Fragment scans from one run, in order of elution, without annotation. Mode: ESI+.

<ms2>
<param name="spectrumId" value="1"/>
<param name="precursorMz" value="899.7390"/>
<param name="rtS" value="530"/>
<mz>195.0375 599.5042 600.5085 601.5204 602.5203 616.5000 617.4993 705.6401 879.7461 882.7527</mz>
<height>0.45 0.43 0.65 0.79 1.00 0.40 0.31 0.22 0.56 0.38</height>
</ms2>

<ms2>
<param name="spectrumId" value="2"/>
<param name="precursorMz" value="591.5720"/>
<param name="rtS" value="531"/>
<mz>57.0714 71.0876 247.2618 309.0507 589.6533 591.5747</mz>
<height>0.02 0.01 0.01 0.02 0.10 1.00</height>
</ms2>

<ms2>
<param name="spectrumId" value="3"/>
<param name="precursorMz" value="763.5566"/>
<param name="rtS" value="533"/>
<mz>59.0643 184.0733 447.3259 507.3505 655.5699 703.5582 745.6173 755.5872 761.1480 763.5533</mz>
<height>0.08 0.22 0.14 0.06 0.06 0.06 0.11 0.07 0.05 1.00</height>
</ms2>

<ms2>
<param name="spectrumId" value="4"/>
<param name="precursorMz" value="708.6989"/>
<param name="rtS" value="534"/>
<mz>59.0640 264.2707 407.3161 409.3316 411.3492 435.3472 575.5032 603.5347 691.5819 708.6971</mz>
<height>0.08 0.08 0.04 1.00 0.30 0.54 0.48 0.55 0.07 0.58</height>
</ms2>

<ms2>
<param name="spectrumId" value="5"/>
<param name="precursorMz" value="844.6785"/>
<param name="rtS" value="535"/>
<mz>116.9679 195.0357 632.6246 844.6719</mz>
<height>0.06 0.90 0.04 1.00</height>
</ms2>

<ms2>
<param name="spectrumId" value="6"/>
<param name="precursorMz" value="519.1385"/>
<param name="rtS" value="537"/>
<mz>73.0495 147.0645 149.0524 281.0508 299.0597 326.9652 341.0167 415.0396 503.1048 519.1392</mz>
<height>0.06 0.19 0.06 1.00 0.12 0.12 0.16 0.37 0.47 0.60</height>
</ms2>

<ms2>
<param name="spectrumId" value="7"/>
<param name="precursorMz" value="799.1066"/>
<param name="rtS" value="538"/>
<mz>217.0180 411.0470 587.0568 605.0761 781.0791 799.1015</mz>
<height>0.56 1.00 0.14 0.40 0.04 0.19</height>
</ms2>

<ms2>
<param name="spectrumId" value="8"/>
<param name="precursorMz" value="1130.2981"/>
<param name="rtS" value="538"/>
<mz>266.9990 281.0509 341.0168 355.0704 371.1012 429.0880 445.1201 503.1084 519.1386 1130.2958</mz>
<height>0.01 0.03 0.03 0.10 0.16 0.07 0.12 0.02 0.03 1.00</height>
</ms2>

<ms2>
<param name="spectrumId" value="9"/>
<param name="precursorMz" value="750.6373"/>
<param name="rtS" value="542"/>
<mz>161.1333 319.2261 337.2388 397.3827 709.3741 709.4034 715.5989 715.6262 750.6334</mz>
<height>0.05 0.06 0.07 1.00 0.19 0.10 0.07 0.10 0.56</height>
</ms2>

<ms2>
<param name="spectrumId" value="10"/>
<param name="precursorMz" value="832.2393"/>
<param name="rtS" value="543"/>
<mz>221.0867 281.0523 341.0248 355.0685 429.0915 577.1339 619.0336 638.1620 638.1979 832.2399</mz>
<height>0.08 0.07 0.11 0.26 0.08 0.10 0.07 0.18 0.06 1.00</height>
</ms2>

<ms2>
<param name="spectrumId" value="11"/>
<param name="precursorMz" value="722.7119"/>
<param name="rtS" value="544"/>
<mz>59.0643 369.3525 423.3483 425.3573 449.3652 463.3797 575.4893 575.5267 589.5266 722.7191</mz>
<height>0.13 0.12 0.11 0.10 0.05 0.06 0.05 0.08 0.11 1.00</height>
</ms2>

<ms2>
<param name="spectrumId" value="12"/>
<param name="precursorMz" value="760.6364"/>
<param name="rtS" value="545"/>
<mz>184.0743 461.3665 463.3752 465.3890 489.3928 519.4648 573.4781 601.5087 755.5881 760.6425</mz>
<height>0.17 0.07 0.18 0.12 0.08 0.04 0.12 0.04 0.08 1.00</height>
</ms2>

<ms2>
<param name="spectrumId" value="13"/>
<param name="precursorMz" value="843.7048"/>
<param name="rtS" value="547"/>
<mz>184.0723 277.2166 549.4885 561.4515 587.4673 589.4849 615.5012 719.5759 825.5865 843.7079</mz>
<height>0.06 0.11 0.16 0.10 0.17 0.12 0.17 0.01 0.02 1.00</height>
</ms2>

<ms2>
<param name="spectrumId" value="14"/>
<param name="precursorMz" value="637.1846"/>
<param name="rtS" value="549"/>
<mz>266.9940 281.0491 355.0710 441.9973 442.9884 443.0092 577.1248 577.1354 577.1887 619.0175</mz>
<height>0.10 0.29 1.00 0.36 0.21 0.09 0.15 0.34 0.20 0.88</height>
</ms2>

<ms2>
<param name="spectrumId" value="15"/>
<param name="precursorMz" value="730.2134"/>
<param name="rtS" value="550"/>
<mz>223.0664 281.0499 297.0804 325.2155 343.2261 355.0699 371.1003 445.1202 711.5723 725.1484</mz>
<height>0.10 0.18 0.09 0.12 0.22 0.16 0.20 0.11 1.00 0.09</height>
</ms2>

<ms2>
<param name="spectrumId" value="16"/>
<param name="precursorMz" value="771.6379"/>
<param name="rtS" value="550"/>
<mz>59.0627 343.2169 369.3501 515.4206 706.4523 711.5719 713.5740 730.4247</mz>
<height>0.05 0.06 0.06 0.04 0.05 1.00 0.30 0.09</height>
</ms2>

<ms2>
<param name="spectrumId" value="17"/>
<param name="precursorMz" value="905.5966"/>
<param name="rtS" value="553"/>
<mz>711.5648 905.5952</mz>
<height>1.00 0.30</height>
</ms2>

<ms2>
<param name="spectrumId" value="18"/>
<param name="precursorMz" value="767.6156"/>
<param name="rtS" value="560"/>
<mz>223.0632 281.0502 297.0811 341.0178 355.0689 356.0717 371.1010 429.0874 445.1178 767.6152</mz>
<height>0.06 0.11 0.05 0.05 0.17 0.04 0.12 0.06 0.05 1.00</height>
</ms2>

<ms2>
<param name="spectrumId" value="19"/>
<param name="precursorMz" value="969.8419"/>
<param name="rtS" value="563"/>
<mz>184.0731 685.5623 884.7771 969.8337</mz>
<height>0.17 0.03 0.01 1.00</height>
</ms2>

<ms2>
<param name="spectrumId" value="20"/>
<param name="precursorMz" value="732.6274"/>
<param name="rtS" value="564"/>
<mz>184.0699 184.0749 305.2416 319.2216 367.3364 369.3546 714.6420 714.6835 732.6188</mz>
<height>0.08 0.03 0.04 0.05 0.15 0.81 0.14 0.14 1.00</height>
</ms2>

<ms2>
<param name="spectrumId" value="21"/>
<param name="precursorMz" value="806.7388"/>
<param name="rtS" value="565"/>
<mz>184.0730 264.2686 280.2633 502.4969 721.4724 743.4575 746.6096 771.6674 788.6666 806.7377</mz>
<height>0.10 0.19 0.02 0.11 0.02 0.02 0.03 0.03 0.01 1.00</height>
</ms2>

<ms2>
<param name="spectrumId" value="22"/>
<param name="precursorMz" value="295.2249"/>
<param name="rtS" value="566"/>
<mz>116.9680 134.9766 152.9871 179.1425 195.0363 237.0814 277.2148 295.2263</mz>
<height>0.66 0.09 0.05 0.05 0.82 1.00 0.05 0.11</height>
</ms2>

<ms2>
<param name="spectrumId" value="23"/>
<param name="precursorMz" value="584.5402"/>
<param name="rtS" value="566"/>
<mz>156.1738 165.0919 584.5403</mz>
<height>0.28 1.00 0.83</height>
</ms2>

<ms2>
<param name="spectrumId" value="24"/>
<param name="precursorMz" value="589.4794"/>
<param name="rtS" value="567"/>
<mz>93.0717 151.1126 195.0368 197.0824 197.0940 201.0444 277.2167 277.2379 395.0773 589.4846</mz>
<height>0.02 0.03 0.02 0.02 0.01 0.14 0.07 0.03 0.19 1.00</height>
</ms2>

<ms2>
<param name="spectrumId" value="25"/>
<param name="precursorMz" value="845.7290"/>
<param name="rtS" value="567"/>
<mz>473.3242 548.4721 551.5001 589.4827 743.6203 785.6756 817.6056 827.7136 827.7370 845.7277</mz>
<height>0.06 0.08 0.12 0.30 0.17 0.15 0.51 0.07 0.07 1.00</height>
</ms2>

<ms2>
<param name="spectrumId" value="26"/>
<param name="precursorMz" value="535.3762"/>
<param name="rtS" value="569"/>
<mz>123.1264 197.0826 264.2680 264.2859 475.2801 535.3786</mz>
<height>0.03 0.17 0.11 0.07 0.07 1.00</height>
</ms2>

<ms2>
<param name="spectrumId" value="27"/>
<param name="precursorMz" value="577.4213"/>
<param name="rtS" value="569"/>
<mz>109.1013 197.0811 221.0863 266.9963 281.0485 355.0706 367.3365 577.4214</mz>
<height>0.06 0.27 0.05 0.22 0.05 1.00 0.11 0.80</height>
</ms2>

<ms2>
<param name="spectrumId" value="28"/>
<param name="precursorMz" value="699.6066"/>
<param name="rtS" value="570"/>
<mz>147.1174 161.1369 303.2305 395.3744 397.3817 559.4522 579.5333 601.5142 639.1602 699.6070</mz>
<height>0.03 0.03 0.07 0.06 0.41 0.02 0.23 0.24 0.03 1.00</height>
</ms2>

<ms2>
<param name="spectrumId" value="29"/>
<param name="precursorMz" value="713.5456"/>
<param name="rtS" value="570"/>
<mz>197.0767 345.2473 369.3508 369.3584 412.3572 431.0723 439.3758 440.3782 446.3708 551.5097</mz>
<height>0.30 0.23 0.27 0.35 0.25 0.26 0.52 1.00 0.26 0.22</height>
</ms2>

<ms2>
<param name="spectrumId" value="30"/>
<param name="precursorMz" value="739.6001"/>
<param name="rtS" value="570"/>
<mz>343.2262 439.3781 440.3822 465.3943 466.3973 522.4592 550.4901 577.5195 578.5236 739.5977</mz>
<height>0.05 0.07 0.10 0.08 0.15 0.05 0.08 0.05 0.18 1.00</height>
</ms2>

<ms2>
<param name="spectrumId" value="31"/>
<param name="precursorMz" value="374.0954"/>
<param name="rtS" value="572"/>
<mz>73.0480 210.0326 268.0003 268.0196 268.9968 269.9955 282.0560 356.9439 358.0664 374.1000</mz>
<height>0.11 0.09 0.22 0.12 0.25 0.48 0.07 0.08 1.00 0.75</height>
</ms2>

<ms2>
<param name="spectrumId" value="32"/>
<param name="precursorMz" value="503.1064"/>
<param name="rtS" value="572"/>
<mz>147.0673 221.0828 281.0515 341.0348 415.0352 442.9765 443.0077 503.1054</mz>
<height>0.09 0.20 1.00 0.25 0.17 0.23 0.06 0.43</height>
</ms2>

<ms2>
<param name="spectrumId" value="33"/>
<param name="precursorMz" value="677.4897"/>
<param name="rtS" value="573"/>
<mz>249.1327 295.2281 383.3681 579.5333 579.5532 616.1826 617.1808 677.4962</mz>
<height>0.06 0.02 0.05 0.11 0.02 0.03 0.38 1.00</height>
</ms2>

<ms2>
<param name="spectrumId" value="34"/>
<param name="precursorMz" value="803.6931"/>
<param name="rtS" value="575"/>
<mz>221.0480 473.3296 491.4071 575.5058 602.5130 725.6110 743.6218 761.6240 785.6643 803.6885</mz>
<height>0.18 0.22 0.07 0.06 0.06 0.09 0.63 0.08 0.40 1.00</height>
</ms2>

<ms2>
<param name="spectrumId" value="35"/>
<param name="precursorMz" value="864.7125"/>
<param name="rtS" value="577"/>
<mz>519.4459 565.4992 573.5040 575.5086 577.5150 591.4965 597.4861 597.5104 805.5481 864.7169</mz>
<height>0.05 0.08 0.12 0.11 0.07 0.09 0.05 0.05 0.09 1.00</height>
</ms2>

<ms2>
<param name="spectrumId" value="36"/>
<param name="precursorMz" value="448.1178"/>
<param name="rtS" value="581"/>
<mz>73.0488 148.0696 208.0334 342.0283 343.0061 343.0225 344.0206 430.1017 432.0883 448.1214</mz>
<height>0.12 0.15 0.20 0.18 0.11 0.12 1.00 0.22 0.36 0.15</height>
</ms2>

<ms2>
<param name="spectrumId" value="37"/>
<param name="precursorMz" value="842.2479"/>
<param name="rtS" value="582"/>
<mz>266.9990 281.0517 341.0208 355.0705 356.0704 371.1003 372.1030 429.0901 445.1178 842.2482</mz>
<height>0.18 0.36 0.27 0.79 0.25 0.65 0.21 0.34 0.26 1.00</height>
</ms2>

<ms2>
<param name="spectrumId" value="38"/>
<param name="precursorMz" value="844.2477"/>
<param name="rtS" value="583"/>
<mz>355.0719 356.0737 357.0675 371.0988 373.1023 545.4625 546.4618 631.9918 826.7014 844.2438</mz>
<height>0.51 0.36 0.41 0.47 0.54 0.34 0.60 0.32 0.43 1.00</height>
</ms2>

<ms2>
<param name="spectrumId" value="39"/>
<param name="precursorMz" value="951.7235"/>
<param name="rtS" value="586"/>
<mz>682.5147 764.5933 766.6166 795.6096 806.6323 807.6882 851.6431 877.7405 905.7174 951.7330</mz>
<height>0.02 0.05 0.09 0.31 0.06 0.03 0.09 0.04 0.16 1.00</height>
</ms2>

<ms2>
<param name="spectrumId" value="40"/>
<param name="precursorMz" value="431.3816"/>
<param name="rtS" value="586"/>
<mz>116.9679 134.9792 166.0945 195.0364 237.0827 431.3784</mz>
<height>0.22 0.04 0.04 0.69 1.00 0.29</height>
</ms2>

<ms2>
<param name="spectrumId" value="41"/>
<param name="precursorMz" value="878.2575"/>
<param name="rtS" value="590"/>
<mz>266.9980 281.0502 297.0828 341.0179 355.0701 371.1006 429.0875 445.1192 503.1042 878.2529</mz>
<height>0.15 0.35 0.16 0.26 1.00 0.90 0.39 0.39 0.14 0.84</height>
</ms2>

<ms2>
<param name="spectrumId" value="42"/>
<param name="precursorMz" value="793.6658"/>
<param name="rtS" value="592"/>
<mz>494.4281 495.4403 496.4440 519.4401 520.4441 547.4709 548.4757 575.5026 576.5063 604.5363</mz>
<height>0.21 0.55 0.80 0.49 0.81 0.19 0.40 0.40 1.00 0.24</height>
</ms2>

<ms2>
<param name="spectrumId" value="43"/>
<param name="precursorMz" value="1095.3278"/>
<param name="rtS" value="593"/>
<mz>647.5078 669.4852 973.7216 1095.3256</mz>
<height>0.03 0.11 0.61 1.00</height>
</ms2>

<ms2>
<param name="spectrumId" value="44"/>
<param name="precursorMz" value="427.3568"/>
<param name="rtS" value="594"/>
<mz>69.0784 165.0891 177.0897 185.1194 203.1050 205.1274 219.1447 232.9853 232.9971 427.3545</mz>
<height>0.05 0.21 0.06 0.25 0.13 0.09 0.15 0.05 0.08 1.00</height>
</ms2>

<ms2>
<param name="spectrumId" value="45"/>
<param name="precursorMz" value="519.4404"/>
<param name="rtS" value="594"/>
<mz>95.0909 147.0648 195.0376 207.0358 281.0524 341.0438 415.0425 503.1037 514.1331 519.4416</mz>
<height>0.04 0.08 0.04 0.06 0.21 0.05 0.10 0.05 0.03 1.00</height>
</ms2>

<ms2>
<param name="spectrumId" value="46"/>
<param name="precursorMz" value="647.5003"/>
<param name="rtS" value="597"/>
<mz>119.0862 133.1048 203.1763 259.0703 361.2762 361.3063 415.2808 647.5018</mz>
<height>0.03 0.01 0.01 0.04 0.07 0.04 0.05 1.00</height>
</ms2>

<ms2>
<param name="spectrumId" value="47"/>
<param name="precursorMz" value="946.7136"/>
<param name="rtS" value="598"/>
<mz>203.1790 287.2380 337.2740 338.2767 623.5034 624.5067 625.5104 648.5064 649.5160 929.7567</mz>
<height>0.09 0.08 0.16 0.13 0.37 1.00 0.98 0.11 0.24 0.38</height>
</ms2>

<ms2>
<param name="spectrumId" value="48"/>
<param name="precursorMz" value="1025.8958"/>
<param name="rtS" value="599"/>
<mz>184.0733 581.4134 599.4926 623.5041 645.4805 669.4861 695.5089 949.7250 965.6660 1025.9022</mz>
<height>0.19 0.05 0.02 0.06 0.02 0.03 0.02 0.39 0.03 1.00</height>
</ms2>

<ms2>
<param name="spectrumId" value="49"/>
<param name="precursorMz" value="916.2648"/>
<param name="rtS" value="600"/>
<mz>281.0500 341.0174 355.0703 371.1003 372.1042 429.0908 445.1195 603.5316 604.5389 916.2678</mz>
<height>0.35 0.24 0.94 0.74 0.24 0.37 0.38 0.26 0.53 1.00</height>
</ms2>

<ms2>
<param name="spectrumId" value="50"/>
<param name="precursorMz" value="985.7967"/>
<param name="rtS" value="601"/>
<mz>621.4830 623.5053 645.4855 900.6967 900.7324 903.7353 925.7264 927.7331 985.7960</mz>
<height>0.09 0.05 0.10 0.08 0.04 0.12 1.00 0.18 0.63</height>
</ms2>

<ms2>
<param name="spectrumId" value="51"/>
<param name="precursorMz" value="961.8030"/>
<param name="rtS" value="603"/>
<mz>59.0653 599.5007 876.7120 901.7269 903.7380 926.7834 944.8008 961.7973</mz>
<height>0.05 0.05 0.57 0.50 0.26 0.06 0.04 1.00</height>
</ms2>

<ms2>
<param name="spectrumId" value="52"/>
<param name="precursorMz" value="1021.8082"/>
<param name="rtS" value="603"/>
<mz>195.0358 599.5213 674.5254 676.5386 875.7217 901.7036 901.7372 961.7319 1018.4967 1021.8093</mz>
<height>0.11 0.04 0.06 0.04 0.06 0.07 0.06 0.05 0.10 1.00</height>
</ms2>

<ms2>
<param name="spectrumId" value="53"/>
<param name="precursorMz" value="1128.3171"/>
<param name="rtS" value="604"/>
<mz>221.0849 281.0519 295.1036 341.0190 355.0709 429.0894 503.1078 577.1260 1111.2891 1128.3159</mz>
<height>0.06 0.08 0.03 0.04 0.19 0.21 0.08 0.03 0.07 1.00</height>
</ms2>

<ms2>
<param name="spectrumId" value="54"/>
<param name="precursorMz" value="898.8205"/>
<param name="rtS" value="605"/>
<mz>597.4882 598.4904 599.5003 600.5057 601.5121 602.5229 603.5247 863.7447 881.7512</mz>
<height>0.06 0.22 0.56 0.68 1.00 0.36 0.40 0.07 0.72</height>
</ms2>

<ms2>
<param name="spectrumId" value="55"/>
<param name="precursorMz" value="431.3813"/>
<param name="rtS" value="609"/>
<mz>116.9680 165.0911 166.0942 195.0361 237.0832 431.3833</mz>
<height>0.24 0.04 0.06 0.76 1.00 0.50</height>
</ms2>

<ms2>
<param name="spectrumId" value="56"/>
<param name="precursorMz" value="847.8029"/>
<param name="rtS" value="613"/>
<mz>548.4749 549.4877 550.4899 551.5023 552.5051 573.4857 574.4907 575.5032 576.5063 602.5197</mz>
<height>0.25 0.28 0.48 0.30 0.53 0.48 1.00 0.24 0.50 0.24</height>
</ms2>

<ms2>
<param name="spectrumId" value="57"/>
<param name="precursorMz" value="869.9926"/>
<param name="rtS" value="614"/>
<mz>525.4628 525.4841 543.4731 575.5052 577.5154 577.5374 599.5069 599.5270 837.7208 855.7503</mz>
<height>0.09 0.06 0.09 0.04 0.06 0.04 0.37 0.10 0.10 1.00</height>
</ms2>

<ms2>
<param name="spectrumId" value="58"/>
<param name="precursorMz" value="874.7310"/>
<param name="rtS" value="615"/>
<mz>574.4918 575.5024 576.5079 577.5117 578.5231 579.5266 599.5043 600.5078 601.5123 857.7515</mz>
<height>0.13 0.44 0.84 1.00 0.23 0.24 0.17 0.59 0.76 0.56</height>
</ms2>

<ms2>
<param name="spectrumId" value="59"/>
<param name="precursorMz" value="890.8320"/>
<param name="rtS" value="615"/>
<mz>264.2697 575.4966 577.5151 586.5932 597.4737 599.5028 603.5468 617.5383 877.7217 890.8297</mz>
<height>0.12 0.08 0.06 0.11 0.04 0.05 0.05 0.04 0.79 1.00</height>
</ms2>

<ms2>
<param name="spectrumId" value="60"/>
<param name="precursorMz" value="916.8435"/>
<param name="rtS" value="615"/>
<mz>262.2538 264.2710 575.4993 579.5274 605.5485 612.6063 913.8097 913.8586 913.9883 916.8464</mz>
<height>0.12 0.03 0.01 0.01 0.09 0.16 0.01 0.01 0.01 1.00</height>
</ms2>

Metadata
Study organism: Homo sapiens/Rattus norvegicus
Method: QTOF positive mode
Dataset: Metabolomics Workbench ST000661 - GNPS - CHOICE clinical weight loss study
